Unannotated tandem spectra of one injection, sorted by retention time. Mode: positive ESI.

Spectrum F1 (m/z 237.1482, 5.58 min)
113.0960(100); 85.1012(93); 191.1424(62); 107.0490(61); 237.1466(55); 95.0856(47); 177.1273(42); 79.0544(38); 81.0700(34); 93.0698(26); 121.0649(26); 57.0703(24); 109.1011(22); 219.1380(22); 67.0545(19); 95.0491(18); 135.0805(15); 107.0852(15); 91.0542(15); 121.1009(14); 81.0336(14); 69.0703(12); 135.0438(12); 131.0853(11); 83.0854(11); 167.0700(11); 173.1319(11); 123.0439(10); 55.0547(10); 105.0694(10); 117.0698(10); 123.1164(9); 119.0856(9); 135.1165(9); 149.0590(9); 163.1483(9)

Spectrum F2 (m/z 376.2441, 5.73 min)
358.2363(100); 335.2186(21); 358.2812(17); 376.2478(12); 162.1360(7); 95.0853(5); 167.8126(5); 110.1049(5); 133.1006(4); 68.9115(3); 83.0917(3); 84.9654(3)

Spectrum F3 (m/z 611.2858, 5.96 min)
611.2853(100); 552.2716(14); 479.2483(7); 296.7717(6); 112.0528(5); 144.8311(5); 106.9187(5)

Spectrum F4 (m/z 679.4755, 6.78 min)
679.4763(100); 353.2302(13); 335.2183(13); 365.2293(12); 367.2468(10); 351.2145(8); 520.4680(7); 302.2117(6); 307.8968(6); 171.1981(6); 93.9501(5); 154.8577(5)

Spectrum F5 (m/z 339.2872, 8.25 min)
339.2870(100); 109.1010(11); 95.0853(11); 69.0701(9); 81.0703(9); 123.1166(8); 83.0853(6); 263.2368(6); 93.0700(6); 163.1480(5); 57.0701(5); 200.1837(5); 95.0789(5); 183.0256(5); 57.0340(4); 50.0133(4); 54.0751(3)

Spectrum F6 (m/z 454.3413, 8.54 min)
454.3417(100); 305.2803(13); 172.0489(10); 445.1760(4); 296.7543(3); 452.4799(3); 178.9043(3)

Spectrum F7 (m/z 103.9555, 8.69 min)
62.9294(100); 60.0812(5); 58.0655(5)

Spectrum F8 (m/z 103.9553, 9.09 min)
62.9294(100); 58.0656(6); 74.4939(2); 97.1890(2); 81.8164(2); 69.3970(2); 58.5735(2); 51.4942(2); 50.6279(1)

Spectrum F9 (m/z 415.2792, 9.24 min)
119.0854(100); 104.9922(89); 415.2787(58); 373.4011(4); 301.2923(3)

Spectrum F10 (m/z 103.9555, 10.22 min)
62.9294(100); 95.1759(5); 50.6528(5); 69.0479(4); 98.4896(4)

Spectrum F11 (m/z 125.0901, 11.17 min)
125.0904(100); 84.0446(15); 108.0561(12); 67.0293(12)

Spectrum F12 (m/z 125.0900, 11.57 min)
125.0903(100); 83.0603(8); 83.0875(6)

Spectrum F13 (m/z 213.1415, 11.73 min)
213.1417(100); 145.0426(30); 129.0478(21); 195.1311(14); 197.1097(10); 189.7720(4); 131.0275(4); 192.8954(4); 150.8560(3); 54.9571(3)

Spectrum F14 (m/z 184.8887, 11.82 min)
184.8888(100); 133.0203(3)

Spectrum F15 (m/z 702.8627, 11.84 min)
226.9513(100); 158.9640(55); 90.9765(52); 362.9251(15); 200.0251(2); 399.3822(2); 109.1088(2); 78.9761(2); 91.9121(2)

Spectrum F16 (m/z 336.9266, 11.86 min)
64.9778(100); 200.9521(17); 218.8688(3); 308.8999(3); 90.9766(2); 149.0077(2); 158.9638(2); 172.0743(2); 167.8628(1)

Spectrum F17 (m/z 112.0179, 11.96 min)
89.0019(100); 70.9420(68); 98.0071(47); 88.9523(33); 88.0042(12); 106.9628(7); 97.0094(5); 71.9404(5); 107.0124(3); 79.9965(2); 59.9306(1); 70.0401(1)

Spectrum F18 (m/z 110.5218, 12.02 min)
87.0040(100); 88.0041(12); 77.9988(10); 96.0092(10); 97.0094(7); 72.9373(5); 90.9476(3); 108.9581(1)

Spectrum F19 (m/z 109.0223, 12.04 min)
87.0040(100); 86.0064(79); 67.9352(35); 77.9989(13); 96.0093(10); 77.0012(10); 72.9373(9); 95.0116(7); 90.9476(6); 68.9430(3); 74.9978(3); 70.9420(3); 88.9522(2); 85.9454(1)

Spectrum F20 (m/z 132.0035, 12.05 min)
72.9373(100); 113.9636(62); 88.0042(52); 90.9476(52); 122.0191(42); 97.0094(29); 90.9032(25); 99.0032(22); 89.0019(21); 62.9294(16); 121.9660(14); 98.0071(12); 108.9581(11); 115.9640(10); 73.0285(4); 117.9594(4); 108.9139(3); 116.9721(2); 100.0142(2); 104.0082(2); 60.0811(2); 80.9926(2); 78.9984(2); 103.9555(1); 118.9671(1); 106.0146(1); 132.0036(1)

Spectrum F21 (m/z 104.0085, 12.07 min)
97.0076(100); 62.9294(39); 78.9972(17); 99.0032(7); 60.9869(7); 58.0655(2); 60.9582(2)

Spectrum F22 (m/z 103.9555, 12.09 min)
97.0075(100); 62.9294(31); 78.9971(17); 60.9868(7); 99.0031(7); 58.0656(1)

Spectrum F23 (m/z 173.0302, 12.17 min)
150.0141(100); 122.0192(61); 149.9404(22); 132.0033(11); 99.0032(9); 90.9030(9); 131.9746(8); 131.9303(8); 149.9846(5); 167.9505(3); 113.9632(3); 173.0307(3); 148.9775(2); 136.1439(2); 100.1116(2); 143.8234(2); 104.0085(2)

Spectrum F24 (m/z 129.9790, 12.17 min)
87.0041(100); 113.9637(26); 88.9525(14); 77.9989(11); 96.0093(11); 97.0076(8); 70.9421(7); 111.9682(6); 86.0064(6); 106.9630(3); 129.9790(3); 120.0232(2); 125.9608(2); 72.9374(1); 89.9399(1); 71.9294(1); 107.9504(1); 78.9971(1); 118.9672(1)

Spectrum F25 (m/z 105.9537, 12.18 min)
64.9276(100); 97.0076(79); 78.9971(17); 99.0032(10); 60.9868(9); 88.0755(4); 64.9550(4); 69.8785(3)

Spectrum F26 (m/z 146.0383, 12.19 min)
122.0191(100); 123.0227(81); 123.9643(55); 124.0148(28); 121.9660(27); 118.9670(22); 122.9696(13); 97.0073(13); 62.9294(11); 64.9275(9); 122.9628(8); 105.9537(6); 55.9348(6); 119.9758(4); 105.0119(4); 60.9384(4); 135.8947(4); 136.8451(4); 72.9080(4); 104.0088(4); 91.8884(4); 81.0281(3)

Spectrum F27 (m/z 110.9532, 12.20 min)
88.0042(100); 87.0041(63); 97.0094(42); 69.9337(17); 70.9420(15); 77.9988(9); 67.9352(9); 51.9405(8); 88.9524(6); 96.0093(6); 106.0148(4); 69.9432(4); 68.9430(3); 83.0605(3); 69.0449(3); 90.9479(3); 78.9987(2); 72.9373(2); 79.0180(2); 99.0133(2); 84.0554(2); 108.9579(2); 68.9355(2); 103.9374(1); 70.0401(1); 56.9653(1); 77.1045(1)

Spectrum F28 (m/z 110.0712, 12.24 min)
87.0040(100); 77.9988(12); 96.0092(10); 110.0713(7); 68.9429(3); 72.9373(3); 68.9353(3); 90.9477(2)

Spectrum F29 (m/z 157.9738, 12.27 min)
125.0024(100); 106.9919(39); 97.0076(37); 78.9971(9); 111.9683(7); 129.9791(5); 128.9504(4); 148.0190(3); 102.0921(2)

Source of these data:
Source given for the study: environmental samples
Instrument: Q Exactive
Method: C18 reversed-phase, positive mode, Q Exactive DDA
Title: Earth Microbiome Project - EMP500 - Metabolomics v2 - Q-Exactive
